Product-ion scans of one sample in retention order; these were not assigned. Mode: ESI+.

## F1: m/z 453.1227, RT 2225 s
m/z: 223.0172 241.0231 279.0866 397.0704
height: 266 33 77 1000

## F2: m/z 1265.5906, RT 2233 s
m/z: 643.3907 644.3695 645.3461
height: 577 1000 562

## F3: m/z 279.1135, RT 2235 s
m/z: 149.0449 159.0868 166.9807 187.0315 192.9250 197.1841 205.0681 215.0783 222.9920 261.2199
height: 64 39 50 80 37 34 317 358 1000 113

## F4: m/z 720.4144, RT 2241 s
m/z: 184.0558 357.3395 364.3048 579.5562 605.7635 621.3296 622.2031 662.6368 702.7227 703.6464
height: 228 48 107 61 69 1000 51 47 92 75

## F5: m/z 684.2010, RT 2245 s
m/z: 149.0449 221.0844 225.0429 239.0948 285.0096 341.0176 355.0700 359.0284 400.9846 429.0883
height: 288 492 261 161 177 1000 667 726 188 385

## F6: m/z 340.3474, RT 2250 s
m/z: 199.2545 241.2204 270.3182 284.3015 303.3357 305.3432 323.3494
height: 22 25 38 37 51 449 1000

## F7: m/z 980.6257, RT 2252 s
m/z: 625.4839 637.5866 643.4817 684.4639 703.6843 895.6852 938.7829 945.1922 950.0401 963.5639
height: 402 362 542 492 329 1000 522 314 354 991

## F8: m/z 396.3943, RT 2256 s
m/z: 179.1725 223.0956 241.1250 306.3419 310.9138 323.3572 352.1624 354.3016 378.3002 379.4656
height: 92 792 190 92 229 134 94 265 1000 562

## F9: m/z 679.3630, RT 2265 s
m/z: 577.7816 594.4852 598.5364 601.8102 619.1432 621.6746 641.7820 660.8280 661.6796 662.5530
height: 269 475 193 217 348 410 299 196 1000 769

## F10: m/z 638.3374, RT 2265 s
m/z: 128.9543 356.6826 376.9118 393.0842 394.0860 397.1593 525.1753 526.1831 581.2433 582.2456
height: 66 62 62 100 136 69 109 381 148 1000

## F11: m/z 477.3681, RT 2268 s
m/z: 388.2083 391.7876 403.3962 417.0797 419.4219 433.0619 441.4260 458.5501 459.4034 460.3732
height: 135 162 146 138 164 158 130 129 1000 576

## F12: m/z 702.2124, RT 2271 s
m/z: 223.0712 297.1346 364.2234 371.1945 429.1553 445.0871 667.2064 683.6527 684.5743 685.4515
height: 244 248 253 503 374 1000 817 177 451 563

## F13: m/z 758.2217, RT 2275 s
m/z: 149.0448 184.0734 221.0844 225.0433 281.0511 299.0617 341.0175 344.9765 359.0287 415.0371
height: 357 1000 278 176 460 365 315 144 270 146

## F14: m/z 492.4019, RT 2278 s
m/z: 181.1128 270.2703 271.2096 292.2885 407.0554 446.7902 448.9465 474.4756 475.5605 483.8819
height: 32 1000 130 75 68 63 49 218 128 59

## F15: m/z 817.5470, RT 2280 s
m/z: 120.9659 163.1118 170.8340 184.0731 219.1743 278.8569 358.9182 481.2314 809.6078
height: 44 197 24 147 1000 21 23 30 22

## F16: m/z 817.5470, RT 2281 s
m/z: 219.1718 457.3984 459.4624 479.2418 481.2972 576.3321 632.3517 688.4163 799.7216
height: 76 40 28 38 61 620 1000 219 41

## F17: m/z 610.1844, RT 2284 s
m/z: 147.0656 149.0449 221.0844 239.0950 266.9986 281.0511 285.0096 299.0614 355.0700 400.9839
height: 123 404 721 230 393 407 842 347 1000 341

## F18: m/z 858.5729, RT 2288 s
m/z: 184.1271 534.5466 574.3353 598.7407 659.7178 673.5415 696.5994 729.4578 771.5630 783.1174
height: 719 395 330 335 775 657 323 306 1000 407

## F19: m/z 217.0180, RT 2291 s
m/z: 115.0886 121.1194 133.1495 155.0400 157.1473 161.1601 173.0665 175.1904 176.0345 199.0769
height: 61 64 61 671 445 122 1000 218 79 920

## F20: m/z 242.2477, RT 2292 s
m/z: 98.1348 167.0768 182.1581 184.2062 200.1635 206.1996 207.1555 215.0607 224.1940 225.1399
height: 78 98 158 73 76 99 291 158 375 1000

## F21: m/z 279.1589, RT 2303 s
m/z: 148.9867 167.0753 204.0234 205.0277 221.1256 222.9389 245.2901 261.2050 262.2505 263.2365
height: 306 179 72 1000 72 60 70 396 241 111

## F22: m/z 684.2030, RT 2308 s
m/z: 149.0448 221.0843 225.0428 281.0511 285.0094 341.0175 355.0699 359.0285 400.9836 429.0884
height: 296 494 267 195 175 1000 669 787 188 456

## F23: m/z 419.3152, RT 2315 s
m/z: 71.0194 85.0528 113.0441 127.0140 141.0740 148.9228 261.0630 275.0994 289.0581 293.1279
height: 103 291 108 820 122 121 202 1000 173 461

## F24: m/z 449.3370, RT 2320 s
m/z: 305.2716 364.1416 375.3828 389.2555 391.1833 393.1212 403.4445 431.3599 432.2430 433.1182
height: 92 204 111 141 93 718 144 1000 154 211

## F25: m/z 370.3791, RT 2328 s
m/z: 91.9328 106.0862 116.9678 128.9536 195.0360 211.1335 251.1967 268.9506 329.0047 352.3575
height: 35 69 239 81 1000 45 36 56 45 389

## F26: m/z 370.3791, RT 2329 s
m/z: 195.0798 285.1411 310.3223 311.2461 328.1138 329.1524 335.3356 352.3978 353.3444 355.0744
height: 35 43 54 30 30 126 25 1000 241 957

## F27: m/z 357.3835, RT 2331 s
m/z: 132.9456 269.1113 275.1220 287.1852 301.1735 311.2451 316.0865 339.3656 340.3318 341.1389
height: 606 665 439 738 320 299 443 1000 751 344

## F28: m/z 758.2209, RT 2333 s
m/z: 149.0448 184.0733 221.0844 225.0430 281.0511 299.0616 341.0176 355.0700 359.0281 415.0367
height: 301 1000 232 137 491 374 355 223 273 297

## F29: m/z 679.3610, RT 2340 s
m/z: 184.1898 545.7672 559.4119 594.1015 595.2048 618.7203 619.5252 621.6026 661.6323 662.5071
height: 236 214 229 373 579 255 515 498 1000 787

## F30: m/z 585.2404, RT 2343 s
m/z: 211.1574 340.0778 566.6245 568.1958
height: 245 162 61 1000

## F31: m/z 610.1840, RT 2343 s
m/z: 149.0448 221.0843 239.0949 266.9990 281.0509 285.0096 299.0616 355.0699 400.9841 415.0372
height: 132 323 106 112 201 220 112 1000 168 106

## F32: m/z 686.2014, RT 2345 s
m/z: 149.0447 221.0843 225.0425 285.0100 341.0170 342.0178 343.0157 359.0283 360.0275 361.0262
height: 594 660 393 321 763 464 1000 583 344 618

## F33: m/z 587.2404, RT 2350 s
m/z: 211.1204 212.2294 340.0680 342.0940 502.0009 524.7260 527.5156 529.4767 569.3688 570.2957
height: 220 37 41 77 64 34 31 67 396 1000

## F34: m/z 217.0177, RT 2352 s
m/z: 92.9974 115.0241 129.1478 134.9017 155.0560 157.0046 157.8964 173.1307 175.1394 199.1173
height: 43 126 56 38 441 414 110 423 81 1000

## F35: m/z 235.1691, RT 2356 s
m/z: 128.9844 146.9451 151.1625 163.1142 176.2201 177.2200 179.0667 193.1274 217.1823 218.0551
height: 102 107 119 146 141 92 676 858 1000 158

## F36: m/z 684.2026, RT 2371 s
m/z: 149.0449 221.0844 225.0430 281.0508 285.0103 341.0177 355.0702 359.0286 400.9846 429.0883
height: 252 404 254 180 173 1000 677 743 155 394

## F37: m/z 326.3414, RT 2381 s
m/z: 174.9001 241.2138 250.9896 256.2632 266.2271 266.9677 284.3465 285.1036 308.3093 309.2747
height: 60 85 1000 82 204 109 81 66 543 340

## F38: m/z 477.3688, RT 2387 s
m/z: 389.3770 392.8365 417.4271 419.2622 421.8062 432.3955 435.7766 442.3577 459.4154 460.4334
height: 82 75 124 139 71 171 76 97 1000 457

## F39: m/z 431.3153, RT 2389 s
m/z: 98.9839 125.1322 128.9537 149.0233 208.9530 210.9507 311.2531 312.2976 343.0161 361.0245
height: 1000 94 74 277 280 133 58 50 90 73

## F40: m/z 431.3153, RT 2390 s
m/z: 125.0208 140.9697 208.9679 273.1984 289.1653 307.1910 311.3835 318.9789 320.8947 343.0503
height: 456 224 143 245 364 530 134 490 1000 353

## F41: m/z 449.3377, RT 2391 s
m/z: 291.1806 293.3155 365.1525 393.1530 407.3657 421.4659 431.4069 432.3954 433.1626 440.6700
height: 124 108 101 280 184 114 1000 245 170 138

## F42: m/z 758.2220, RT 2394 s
m/z: 149.0448 184.0733 221.0844 225.0428 281.0511 299.0616 341.0175 355.0699 359.0282 415.0368
height: 270 1000 263 137 434 337 318 217 248 308

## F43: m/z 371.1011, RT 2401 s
m/z: 116.9678 128.9543 129.0547 195.0361 266.9992 268.9488 285.0099 310.9961 329.0072 355.0701
height: 113 38 34 1000 71 49 164 85 81 283

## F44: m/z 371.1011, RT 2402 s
m/z: 129.0378 194.9629 241.1246 259.2222 329.0952 353.3656 355.0711
height: 49 45 31 102 75 87 1000

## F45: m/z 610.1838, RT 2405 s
m/z: 149.0448 221.0844 239.0953 266.9985 281.0511 285.0096 299.0620 355.0701 400.9845 415.0370
height: 151 295 110 93 182 219 137 1000 151 98

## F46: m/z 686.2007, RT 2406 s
m/z: 149.0448 221.0847 341.0179 342.0177 343.0150 355.0706 357.0692 359.0292 361.0263 431.0876
height: 447 680 971 458 1000 620 678 673 757 556

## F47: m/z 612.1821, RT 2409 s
m/z: 149.0446 221.0845 223.0811 281.0506 285.0098 287.0064 355.0700 356.0700 357.0674 402.9828
height: 230 284 149 165 164 188 678 376 1000 186

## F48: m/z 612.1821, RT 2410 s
m/z: 221.0614 223.1718 355.0784 356.0663 357.0708 527.0991 553.2772 579.1971 594.7687 595.4863
height: 84 55 480 252 1000 49 57 113 86 128

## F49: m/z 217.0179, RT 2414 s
m/z: 83.0527 155.0987 157.0378 158.1840 159.1877 173.0698 175.0703 199.0784 200.0354 217.0173
height: 77 966 663 69 88 684 56 1000 137 247

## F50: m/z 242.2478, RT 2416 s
m/z: 87.9846 161.1657 182.0549 183.0769 185.0985 197.0952 200.0875 224.2728 225.1691 232.7528
height: 109 113 381 164 154 95 157 1000 505 207

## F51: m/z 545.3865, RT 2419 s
m/z: 403.3039 405.3927 417.4888 486.7230 487.7038 489.3252 500.3882 504.0013 527.5208 528.5873
height: 137 127 128 326 128 110 108 111 1000 519

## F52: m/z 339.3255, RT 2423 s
m/z: 95.0852 97.1009 109.1009 111.1167 123.1167 137.1325 249.2579 267.2681 285.2787 339.3224
height: 714 392 537 286 314 186 106 422 732 1000

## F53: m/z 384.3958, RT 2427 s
m/z: 102.9696 131.0846 133.0169 169.0341 203.0439 213.2316 323.2971 324.7755 366.3270 367.2920
height: 176 146 156 208 139 148 1000 169 469 344

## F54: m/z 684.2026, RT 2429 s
m/z: 149.0448 184.0734 221.0845 225.0432 281.0511 285.0098 341.0178 355.0700 359.0287 429.0885
height: 240 294 498 278 196 198 1000 711 788 398

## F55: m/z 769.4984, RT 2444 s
m/z: 311.2816 333.3329 339.3299 361.3944 431.2492 459.2821 709.4009 710.5648 738.5595 751.6883
height: 67 28 38 31 958 1000 49 51 26 124

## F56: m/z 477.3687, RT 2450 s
m/z: 379.3327 417.3828 419.2217 432.3698 434.2360 441.5340 458.9108 460.4705 464.2911 469.0138
height: 156 427 136 241 178 287 269 1000 268 342

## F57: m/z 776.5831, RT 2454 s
m/z: 183.9753 577.5460 591.5848 614.4476 691.4468 716.6390 746.2773 758.6530 759.6056
height: 1000 183 126 34 21 25 25 602 54

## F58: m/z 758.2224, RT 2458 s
m/z: 149.0449 184.0733 221.0842 225.0432 281.0512 299.0619 341.0174 355.0703 359.0289 415.0363
height: 264 1000 230 103 466 338 355 195 259 301

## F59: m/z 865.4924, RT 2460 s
m/z: 124.9376 176.9925 373.2109 463.2192 481.2296 509.2038 527.2143 537.2546 583.2388 865.4958
height: 20 21 14 109 109 179 135 11 10 1000

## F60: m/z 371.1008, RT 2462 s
m/z: 111.0443 116.9678 192.8981 195.0360 266.9984 268.9503 285.0095 310.9965 329.0072 355.0701
height: 29 163 37 1000 104 69 230 73 57 202

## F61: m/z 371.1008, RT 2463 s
m/z: 128.9933 195.0053 241.1871 259.2260 311.1575 329.0526 353.2551 354.2057 355.1008
height: 29 27 23 106 38 117 58 34 1000

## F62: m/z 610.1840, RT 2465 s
m/z: 149.0449 221.0843 239.0949 266.9993 281.0511 285.0095 299.0616 355.0699 371.0462 400.9849
height: 150 310 101 94 181 206 141 1000 115 143

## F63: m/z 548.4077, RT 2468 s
m/z: 376.4344 394.4482 505.4565 530.4557 531.4465
height: 33 378 49 1000 134

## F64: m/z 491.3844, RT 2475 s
m/z: 270.1986 317.3806 381.4467 401.9123 431.2374 432.7800 435.4735 473.4319 474.2917 483.0009
height: 185 105 136 98 268 150 121 1000 362 140

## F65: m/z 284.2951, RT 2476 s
m/z: 128.0710 136.0283 156.1572 185.1096 223.2002 228.2758 247.1844 249.2483 266.1974 267.2589
height: 26 26 31 32 62 43 42 602 259 1000

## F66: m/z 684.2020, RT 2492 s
m/z: 149.0449 221.0844 225.0430 264.2686 265.2717 281.0511 341.0176 355.0701 359.0286 429.0886
height: 307 472 267 315 280 198 1000 696 795 405

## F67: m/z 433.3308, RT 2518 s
m/z: 85.0451 99.1121 127.0245 141.0379 148.9719 275.0825 289.1093 293.1974 307.1655 321.0265
height: 416 177 657 718 72 786 1000 244 250 28

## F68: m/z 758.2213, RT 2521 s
m/z: 149.0448 184.0734 221.0845 225.0431 281.0512 299.0615 341.0177 355.0699 359.0286 415.0367
height: 338 1000 221 139 471 353 343 210 272 262

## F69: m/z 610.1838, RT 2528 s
m/z: 149.0447 221.0842 239.0951 266.9987 281.0509 285.0098 299.0616 355.0697 400.9839 415.0370
height: 139 317 104 116 194 201 141 1000 153 102

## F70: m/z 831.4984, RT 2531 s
m/z: 282.9877 355.1547 505.4201 549.6044 571.5996 772.7401 801.5007 813.6335
height: 1000 34 21 355 255 56 21 65

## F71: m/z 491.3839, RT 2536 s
m/z: 401.4559 402.0720 403.2095 431.3101 433.3605 446.2551 455.4881 473.3417 474.3414 483.0297
height: 98 184 109 181 147 303 125 1000 128 139

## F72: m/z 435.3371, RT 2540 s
m/z: 84.9903 127.0253 141.0420 142.0775 276.0926 277.1383 290.1196 291.1854 322.8549 417.3635
height: 629 848 716 612 650 888 995 990 412 1000

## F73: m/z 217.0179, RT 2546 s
m/z: 115.0681 129.0427 134.9530 154.9962 157.1052 158.0033 161.0428 162.9470 173.0644 199.0759
height: 74 166 113 1000 595 168 74 72 735 877

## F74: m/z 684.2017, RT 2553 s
m/z: 149.0448 221.0844 225.0431 281.0510 285.0102 341.0175 355.0701 359.0286 400.9850 429.0884
height: 260 471 261 170 198 1000 644 750 172 401

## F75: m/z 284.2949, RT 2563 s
m/z: 123.1289 124.1241 137.0535 199.2358 211.2570 227.1273 249.2750 266.2228 267.2650 268.2086
height: 37 27 25 31 62 26 418 196 1000 61

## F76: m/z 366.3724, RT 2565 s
m/z: 204.0696 284.2466 285.3360 307.2237 309.0956 324.2275 340.0998 348.3336 349.3002 366.3773
height: 11 156 55 8 27 6 10 33 34 1000

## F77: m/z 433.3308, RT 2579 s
m/z: 85.0009 99.0189 127.0069 141.0125 148.9239 275.0582 289.1255 293.1296 307.1158 320.8957
height: 319 151 589 708 153 1000 780 231 242 34

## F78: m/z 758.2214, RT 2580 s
m/z: 149.0449 184.0734 221.0845 225.0429 281.0513 299.0620 341.0174 355.0703 359.0288 415.0369
height: 240 1000 204 119 440 305 324 211 247 220

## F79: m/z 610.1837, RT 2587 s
m/z: 149.0447 221.0844 239.0953 266.9992 281.0512 285.0096 299.0620 355.0699 400.9837 415.0364
height: 138 291 94 104 202 199 143 1000 123 96

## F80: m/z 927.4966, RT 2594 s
m/z: 269.0078 286.9739 287.9728 663.5728 667.6899 671.4963 842.6371 867.6421
height: 21 1000 24 115 26 34 123 30

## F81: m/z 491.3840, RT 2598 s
m/z: 154.9343 275.2886 394.0487 419.4606 429.4246 446.2919 448.1167 473.4790 474.5110 483.0125
height: 247 72 74 84 93 393 68 1000 124 166

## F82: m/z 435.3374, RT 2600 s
m/z: 127.1570 128.0315 141.1101 142.1049 276.0920 277.1072 289.0492 290.1984 291.1414 323.0012
height: 691 537 672 376 993 958 416 1000 690 801

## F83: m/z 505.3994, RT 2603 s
m/z: 385.3770 399.4672 429.4614 433.3188 445.1439 447.1662 469.4109 487.4396 488.3974 497.0507
height: 96 104 129 163 211 128 89 1000 457 358

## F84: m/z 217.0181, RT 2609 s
m/z: 111.0915 129.0004 155.0720 157.1275 157.9427 161.2094 173.0250 174.9799 189.1686 199.0710
height: 59 85 916 375 121 86 1000 54 68 858

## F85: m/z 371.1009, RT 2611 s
m/z: 116.9679 129.0547 159.0145 195.0360 266.9986 268.9497 285.0097 310.9981 329.0070 355.0701
height: 215 38 33 1000 108 70 218 65 53 140

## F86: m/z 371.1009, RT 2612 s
m/z: 147.0004 241.1587 259.1972 294.9805 311.0800 329.0941 353.3782 355.1271
height: 34 27 100 23 29 111 77 1000

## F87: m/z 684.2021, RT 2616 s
m/z: 149.0448 221.0843 225.0429 281.0510 285.0096 341.0175 355.0698 359.0285 400.9839 429.0882
height: 273 453 265 171 167 1000 670 751 157 407

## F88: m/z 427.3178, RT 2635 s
m/z: 101.0595 111.0440 129.0546 139.1114 160.1558 185.1172 203.1270 386.8815 409.3458 427.3193
height: 106 137 108 53 49 75 59 50 83 1000

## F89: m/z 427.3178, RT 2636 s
m/z: 185.0792 203.1511 269.1841 271.2302 287.1914 297.1678 315.2466 391.3901 409.3808 410.4176
height: 133 73 1000 70 306 107 371 125 644 137

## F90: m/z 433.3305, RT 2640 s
m/z: 85.0351 99.0335 127.0445 141.0677 148.9516 275.0840 289.0776 293.2066 307.1598 320.9602
height: 233 134 439 529 366 1000 933 120 143 51

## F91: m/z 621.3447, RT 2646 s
m/z: 225.0675 229.0987 239.0834 271.2046 279.1139 337.1927 415.1793 453.1229 509.1843 621.3484
height: 119 70 98 34 32 59 223 32 71 1000

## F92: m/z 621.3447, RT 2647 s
m/z: 224.9549 228.9837 239.0876 271.2706 337.2441 415.1678 416.2195 509.2032 565.2723 603.7016
height: 260 141 144 160 124 969 236 317 1000 142

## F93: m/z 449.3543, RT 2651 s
m/z: 85.0332 141.0213 142.0905 289.2324 290.1279 291.1967 307.1985 308.1718 309.1609 431.3291
height: 293 639 393 256 257 388 267 769 1000 515

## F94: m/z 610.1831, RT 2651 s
m/z: 149.0449 221.0844 239.0951 266.9987 281.0511 285.0096 299.0619 355.0701 400.9847 415.0367
height: 152 335 117 115 203 272 151 1000 167 99

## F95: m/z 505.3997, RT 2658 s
m/z: 178.0966 299.0804 323.1847 383.2117 445.4617 459.5163 469.4619 487.3789 488.3877 497.0062
height: 57 45 80 45 142 94 77 1000 279 159

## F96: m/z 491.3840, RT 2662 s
m/z: 417.4786 431.4568 433.6603 434.3270 446.3746 448.0187 455.4974 473.3887 474.4024 483.2741
height: 163 114 119 100 443 102 236 1000 229 200

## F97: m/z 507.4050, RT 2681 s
m/z: 252.8192 270.9987 317.2576 447.4512 448.4347 461.4122 489.5204 490.5146 493.0712 499.0149
height: 258 92 88 134 95 100 1000 269 86 99

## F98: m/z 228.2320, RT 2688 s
m/z: 107.0916 128.1373 154.1911 164.1037 168.1153 175.1235 182.1268 193.2088 210.1977 211.2652
height: 96 307 88 70 94 114 148 125 1000 402

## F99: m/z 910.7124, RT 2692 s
m/z: 283.1038 284.1131 648.7264 649.7079 650.6960 651.7601 748.5236 788.7010 791.5945 894.1813
height: 292 245 552 535 1000 277 154 146 182 133

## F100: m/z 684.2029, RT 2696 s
m/z: 149.0448 221.0843 225.0428 281.0511 285.0096 299.0609 341.0175 355.0700 359.0283 400.9843
height: 539 553 440 277 370 182 1000 309 771 240

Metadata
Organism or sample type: Homo sapiens
Instrument: LTQ Orbitrap Velos
Method: lipidomics, positive mode
Material: Calu-3 2B4 cells
Time: 3 hours
Treatment: MERS-CoV expressing RFP infection
Study: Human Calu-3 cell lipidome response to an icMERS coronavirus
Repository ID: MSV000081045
